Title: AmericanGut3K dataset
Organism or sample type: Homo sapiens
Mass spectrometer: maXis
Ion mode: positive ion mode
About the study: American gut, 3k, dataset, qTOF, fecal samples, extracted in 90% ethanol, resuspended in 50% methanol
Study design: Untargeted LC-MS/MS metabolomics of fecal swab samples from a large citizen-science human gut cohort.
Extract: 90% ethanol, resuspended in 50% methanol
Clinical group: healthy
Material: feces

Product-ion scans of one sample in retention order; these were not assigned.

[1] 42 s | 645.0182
m/z;intensité
645.0093;0.795
632.7835;0.410
628.7032;0.769
593.6351;0.487
588.3356;0.589
585.7061;0.410
584.9083;0.436
569.8249;0.538
566.6218;0.692
561.2236;0.538
556.8871;0.538
549.7532;0.487
514.7606;1.000
487.9678;0.589
482.8082;0.513
443.7188;0.692
405.0319;0.667

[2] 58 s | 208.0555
m/z;intensité
190.0490;0.150
184.9758;0.065
163.0976;0.057
146.0589;1.000
128.0460;0.097
107.0721;0.081
103.0399;0.049
89.0567;0.053

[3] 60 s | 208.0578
m/z;intensité
197.0185;0.048
191.0377;0.071
190.0502;0.124
184.9691;0.064
165.8872;0.057
163.0919;0.057
148.0674;0.062
146.0584;1.000
138.9587;0.062
129.0504;0.107
120.0830;0.045
110.9138;0.074
84.9588;0.133

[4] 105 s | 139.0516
m/z;intensité
139.0516;1.000
126.0408;0.234
119.9789;0.072
117.0338;0.072
116.9670;0.063
111.9672;0.075

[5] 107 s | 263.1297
m/z;intensité
261.1319;1.000

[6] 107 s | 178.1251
m/z;intensité
178.1255;1.000
149.0110;0.101
134.0901;0.066
133.0661;0.142
133.0507;0.097
131.0008;0.149
119.0464;0.399
91.0481;0.056
84.9616;0.066

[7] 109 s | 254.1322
m/z;intensité
250.9344;0.059
244.1185;0.078
239.1486;1.000
238.0701;0.065
235.1102;0.051
213.9600;0.073
207.1238;0.271
182.9764;0.070
177.1304;0.108
149.0660;0.062
147.0670;0.073
134.0784;0.067
133.0838;0.559
132.8833;0.048
131.0721;0.156
124.9860;0.062
121.0852;0.449
119.0744;0.108
104.0461;0.126
103.0375;0.470
96.0858;0.078
90.0602;0.129
89.0582;0.314
87.0408;0.070

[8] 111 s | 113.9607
m/z;intensité
113.9629;1.000
108.9543;0.083
100.9427;0.124
90.9461;0.368
75.0261;0.048

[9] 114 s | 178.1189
m/z;intensité
166.9496;0.450
161.0650;0.352
158.9942;0.310
158.9547;0.352
136.9357;0.239
128.9444;0.394
119.0473;1.000
116.9582;0.282
91.0545;0.352

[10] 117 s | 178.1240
m/z;intensité
178.1208;1.000
158.9599;0.095
154.9118;0.074
119.0473;0.324
114.9636;0.086
100.9826;0.067
91.0491;0.074

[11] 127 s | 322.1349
m/z;intensité
322.1361;0.388
320.1349;1.000
319.1295;0.145
315.8820;0.152
311.1002;0.127
306.9805;0.182
304.8563;0.115
303.1985;0.097
303.1466;0.218
294.9172;0.133
281.0500;0.097
275.8491;0.121
271.0006;0.115
262.1334;0.164
261.9622;0.212
259.8694;0.152
258.9687;0.206
254.9742;0.133
251.1803;0.127
243.0227;0.103
241.8885;0.212
239.0577;0.121
239.0084;0.121
212.9874;0.152
199.1758;0.182
189.0117;0.133
177.0540;0.152
131.9316;0.145

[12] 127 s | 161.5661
m/z;intensité
152.9740;0.242
148.0535;0.454
139.0489;1.000
126.0429;0.626
120.9607;0.182
117.0371;0.343
116.9423;0.172
84.9558;0.212

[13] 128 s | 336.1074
m/z;intensité
336.1061;1.000
334.1176;0.361
320.9636;0.204
309.1649;0.259
308.8947;0.241
295.1965;0.185
294.0468;0.185
293.0609;0.666
277.0896;0.231
275.0956;0.167
266.0770;0.296
263.0499;0.250
259.9075;0.296
257.0248;0.148
255.1169;0.167
254.9830;0.268
251.0633;0.296
249.0324;0.157
233.0650;0.759
223.0206;0.222
221.0329;0.194
207.0541;0.231
202.8720;0.204
181.0406;0.167
178.0461;0.333
177.0462;0.250
176.9738;0.204
159.0322;0.213
153.0893;0.324
147.0124;0.250
145.0157;0.333
140.9951;0.194
110.0568;0.259

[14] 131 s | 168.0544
m/z;intensité
168.0534;1.000
163.1116;0.047
148.0597;0.093
146.0401;0.123
139.0518;0.548
126.0417;0.178
124.0310;0.063
104.0303;0.055
102.9678;0.063
95.0269;0.059
84.9591;0.140

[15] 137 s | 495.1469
m/z;intensité
495.1446;1.000
493.2228;0.169
493.1476;0.056
475.9811;0.065
475.1276;0.076
474.9529;0.053
469.9529;0.065
460.4319;0.076
459.2534;0.076
439.8633;0.065
437.0849;0.059
415.1785;0.067
414.1962;0.045
398.0141;0.053
394.2000;0.051
391.1929;0.067
391.0087;0.101
383.8661;0.067
375.2032;0.090
350.0232;0.048
339.9050;0.076
310.7940;0.073
305.1828;0.081
284.9841;0.081
282.9872;0.093
280.1206;0.062
276.8459;0.045
251.0262;0.062
249.8895;0.073
243.9455;0.081
233.0394;0.104
224.8134;0.056
221.0741;0.045
127.9682;0.124
115.0367;0.084
79.0584;0.081

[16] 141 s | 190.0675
m/z;intensité
190.0677;1.000
184.9550;0.023
179.0001;0.028
176.9838;0.030
170.9191;0.022
168.0557;0.058
167.9802;0.042
165.0171;0.028
163.0274;0.034
161.0646;0.511
161.0394;0.035
161.0253;0.038
152.0370;0.023
144.0421;0.024
139.0514;0.167
137.0158;0.028
126.0413;0.142
120.0420;0.038
117.0431;0.045
111.9290;0.036
98.9744;0.026
80.9457;0.024

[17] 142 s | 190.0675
m/z;intensité
190.0681;1.000
168.0541;0.063
162.0688;0.115
161.0618;0.179
155.1113;0.098
150.1015;0.095
149.0826;0.084
147.9841;0.063
139.0508;0.066
135.9475;0.049
130.0465;0.092
129.9506;0.075
126.0366;0.058
120.0215;0.104
116.0439;0.075
86.0946;0.078

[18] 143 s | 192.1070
m/z;intensité
178.9895;0.365
167.9783;0.365
163.0255;1.000
152.9764;0.651
150.0896;0.810
149.9669;0.508
143.9632;0.270
137.0336;0.349
133.1008;0.444
130.9988;0.286
121.9718;0.333
119.9783;0.524

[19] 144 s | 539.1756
m/z;intensité
539.1746;1.000
537.1879;0.052
526.2422;0.066
519.3081;0.052
515.2076;0.052
495.0792;0.063
490.8947;0.091
476.9415;0.063
467.1474;0.061
466.9398;0.055
460.2037;0.055
455.1944;0.074
452.8991;0.069
444.1651;0.069
423.0335;0.052
421.0082;0.091
419.2258;0.287
414.0943;0.072
375.9500;0.055
372.9017;0.069
340.3076;0.069
340.2393;0.069
339.3698;0.080
310.1341;0.102
300.8264;0.058
295.0639;0.063
293.1066;0.055
283.1070;0.102
257.0865;0.083
242.9279;0.069
196.9541;0.083
177.0587;0.094
171.0288;0.085
150.1827;0.055
131.0843;0.102
99.0783;0.052

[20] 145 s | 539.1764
m/z;intensité
539.1743;1.000
537.2802;0.047
537.2219;0.141
536.2538;0.047
534.0250;0.043
531.7419;0.117
505.5584;0.056
499.5389;0.074
498.4930;0.070
488.5038;0.056
450.9397;0.049
449.2606;0.056
436.2270;0.070
430.0052;0.045
422.9930;0.061
419.2300;0.072
413.1403;0.058
412.8090;0.054
406.7270;0.056
397.4579;0.076
395.9581;0.047
384.3271;0.043
369.0378;0.049
346.9395;0.052
339.2249;0.056
302.9693;0.049
294.8910;0.085
271.1037;0.061
236.0551;0.072
234.9646;0.047
229.0257;0.054
199.0776;0.056
197.9595;0.072
193.9441;0.049
175.1247;0.090
139.0082;0.070

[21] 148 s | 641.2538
m/z;intensité
373.2386;0.045
372.2307;0.193
371.2268;1.000
271.0335;0.115
177.1123;0.133
156.0106;0.173
133.0846;0.234
89.0585;0.198

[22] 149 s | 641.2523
m/z;intensité
372.2314;0.186
371.2277;1.000
271.0334;0.126
177.1105;0.084
156.0103;0.131
133.0851;0.167
89.0577;0.160

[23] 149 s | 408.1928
m/z;intensité
408.1929;1.000
350.1871;0.092
349.1823;0.607

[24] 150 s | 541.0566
m/z;intensité
273.0309;0.148
272.0340;0.145
271.0314;1.000
156.0118;0.564
116.0286;0.076

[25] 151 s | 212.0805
m/z;intensité
212.0808;1.000
193.1169;0.086
183.0772;0.169
181.8722;0.058
174.9221;0.144
174.0695;0.086
163.0235;0.061
162.0671;0.095
162.0061;0.071
161.0657;0.282
151.1147;0.074
147.9385;0.092
139.0497;0.077
133.0976;0.068
131.9214;0.080
130.0458;0.110
126.0428;0.114
118.0779;0.064
99.9873;0.080
84.9490;0.068

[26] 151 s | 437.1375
m/z;intensité
437.1385;1.000
435.2162;0.100
435.1649;0.062
421.3659;0.048
411.8524;0.046
402.9693;0.033
391.4171;0.052
381.1533;0.046
379.1259;0.042
370.8528;0.044
363.1552;0.044
363.0052;0.044
361.1291;0.073
346.0439;0.048
344.0969;0.062
329.0002;0.048
304.9895;0.060
291.1059;0.044
285.9436;0.042
278.8972;0.052
265.0872;0.038
251.0850;0.042
230.9852;0.044
229.0720;0.035
221.0372;0.038
218.1148;0.046
207.0525;0.050
159.0428;0.042
155.0320;0.046
101.0547;0.050

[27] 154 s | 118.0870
m/z;intensité
118.0851;1.000
76.9323;0.113

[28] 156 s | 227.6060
m/z;intensité
215.0556;0.057
209.1538;0.045
208.0542;0.041
207.0524;0.391
206.0937;0.134
205.0922;1.000
202.8653;0.062
191.0796;0.050
189.0444;0.256
184.0849;0.058
183.0794;0.743
183.0434;0.077
182.0668;0.144
181.9479;0.108
181.0359;0.077
174.0712;0.175
163.0618;0.057
163.0259;0.187
161.0638;0.353
152.0599;0.058
151.1065;0.043
147.0112;0.048
145.0178;0.283
139.0526;0.257
131.0623;0.053
125.0385;0.063
105.9365;0.046
100.9915;0.089
90.0576;0.055
89.0589;0.079

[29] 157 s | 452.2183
m/z;intensité
452.2180;1.000
395.2183;0.027
394.2123;0.089
393.2090;0.484

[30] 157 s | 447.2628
m/z;intensité
447.2650;0.156
431.2385;0.055
430.2372;0.356
429.2331;1.000
411.2197;0.090
393.2097;0.295
235.1180;0.050
191.0910;0.121
177.1103;0.131
147.0643;0.122
133.0853;0.297
131.0704;0.041
103.0376;0.447
89.0581;0.260
87.0433;0.089

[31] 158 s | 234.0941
m/z;intensité
234.0951;1.000
225.0575;0.027
217.0822;0.033
207.0516;0.046
205.0912;0.170
194.0249;0.044
193.0673;0.039
189.0448;0.080
188.0462;0.058
183.0789;0.096
181.1413;0.035
181.0580;0.045
178.9963;0.032
177.0533;0.045
174.9632;0.033
174.0659;0.044
171.0318;0.050
170.9528;0.024
168.0544;0.040
164.2151;0.036
163.0279;0.094
161.0633;0.080
160.9209;0.032
160.0400;0.035
159.0499;0.068
155.9881;0.031
147.0426;0.044
146.0417;0.117
139.0563;0.045
137.0272;0.035
136.0102;0.041
134.0133;0.028
119.0110;0.040
118.9975;0.041
105.0674;0.028
81.0717;0.023

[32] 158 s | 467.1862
m/z;intensité
467.1876;0.317
465.1946;1.000
407.1896;0.209

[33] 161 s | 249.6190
m/z;intensité
244.1287;0.064
234.0744;0.105
233.0725;0.469
233.0295;0.057
228.1181;0.078
227.9318;0.070
227.1055;1.000
226.7942;0.051
218.0964;0.115
209.0500;0.061
207.0534;0.330
205.0890;0.527
196.0865;0.107
189.8061;0.066
189.0443;0.307
183.0798;0.184
182.0439;0.055
181.0439;0.062
176.0712;0.057
163.0282;0.189
161.0652;0.673
154.0539;0.062
152.0585;0.062
148.0591;0.055
145.0189;0.347
139.0504;0.113
126.0389;0.098
107.9241;0.061
99.9864;0.051
82.0164;0.059

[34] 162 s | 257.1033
m/z;intensité
257.1054;1.000
249.0382;0.260
248.0263;0.065
235.0887;0.260
234.9485;0.059
231.0316;0.056
227.1054;0.088
222.0242;0.079
206.0238;0.054
205.0786;0.184
205.0127;0.082
204.0729;0.477
203.0708;0.071
197.0547;0.082
187.0079;0.110
183.0682;0.104
182.0606;0.486
178.9948;0.150
169.0130;0.068
168.0589;0.085
162.0000;0.062
161.0596;0.102
160.0435;0.254
159.0491;0.079
147.0379;0.144
141.1526;0.085
139.0359;0.090
138.0321;0.401
125.0288;0.119
116.9655;0.102
114.9507;0.068
100.9671;0.059
89.0579;0.119

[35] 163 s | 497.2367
m/z;intensité
497.2387;0.223
495.2410;1.000
437.2352;0.114

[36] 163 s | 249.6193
m/z;intensité
239.0768;0.048
235.0593;0.066
233.0692;0.397
231.0600;0.079
228.0543;0.043
227.1045;1.000
218.0980;0.079
215.0577;0.048
207.0855;0.041
207.0531;0.324
205.0915;0.221
197.0978;0.089
195.0958;0.046
189.0418;0.331
187.0194;0.052
184.0811;0.044
183.0782;0.093
175.0924;0.046
175.0665;0.043
174.9874;0.046
163.0252;0.054
161.0660;0.159
152.0588;0.049
126.0428;0.075
124.9907;0.041
97.0623;0.041
89.0605;0.082

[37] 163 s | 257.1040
m/z;intensité
252.0981;0.356
249.0344;0.337
240.0036;0.289
235.0902;0.394
233.0714;0.673
228.1107;0.298
227.1012;1.000
225.0879;0.298
205.0921;0.568
205.0186;0.798
204.0736;0.990
198.0941;0.375
196.0872;0.308
191.0291;0.317
190.0663;0.471
189.0405;0.529
187.0057;0.375
183.0814;0.913
182.0577;0.981
181.0626;0.568
174.0729;0.510
161.0619;0.837
160.9884;0.375
160.0449;0.683
159.0543;0.471
157.0240;0.308
155.0556;0.423
154.9603;0.308
148.0609;0.394
147.0373;0.866
146.0396;0.673
142.0283;0.346
139.0516;0.298
138.0319;0.500

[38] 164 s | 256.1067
m/z;intensité
256.1074;1.000
241.1566;0.032
234.0711;0.025
233.0722;0.025
227.1039;0.130
226.0823;0.041
225.0850;0.028
218.1013;0.044
206.0160;0.026
205.0899;0.065
205.0191;0.028
204.0699;0.039
203.0764;0.059
197.9700;0.043
196.0842;0.058
190.9661;0.028
183.0815;0.195
181.0639;0.036
181.0446;0.027
179.0005;0.063
168.0959;0.025
168.0618;0.029
164.0309;0.025
163.0730;0.028
163.0281;0.048
160.0429;0.031
159.1388;0.050
158.8147;0.036
156.0451;0.042
152.0596;0.034
147.0394;0.028
139.0604;0.070
138.0300;0.029
137.8468;0.065
115.0063;0.026
107.0893;0.036

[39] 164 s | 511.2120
m/z;intensité
511.2125;1.000
509.2191;0.657
506.9895;0.037
453.2092;0.031
452.2142;0.030
451.2069;0.086
446.0876;0.047
443.4268;0.031
405.2965;0.028
364.1846;0.029
277.0940;0.050
251.0849;0.039
201.0996;0.033
200.9842;0.030
189.0443;0.063
116.9169;0.028

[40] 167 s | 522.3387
m/z;intensité
522.3382;0.049
520.3331;0.914
505.3122;0.041
504.3098;0.204
503.3063;1.000
265.1629;0.042
221.1379;0.071
177.1117;0.212
133.0852;0.409
89.0583;0.399
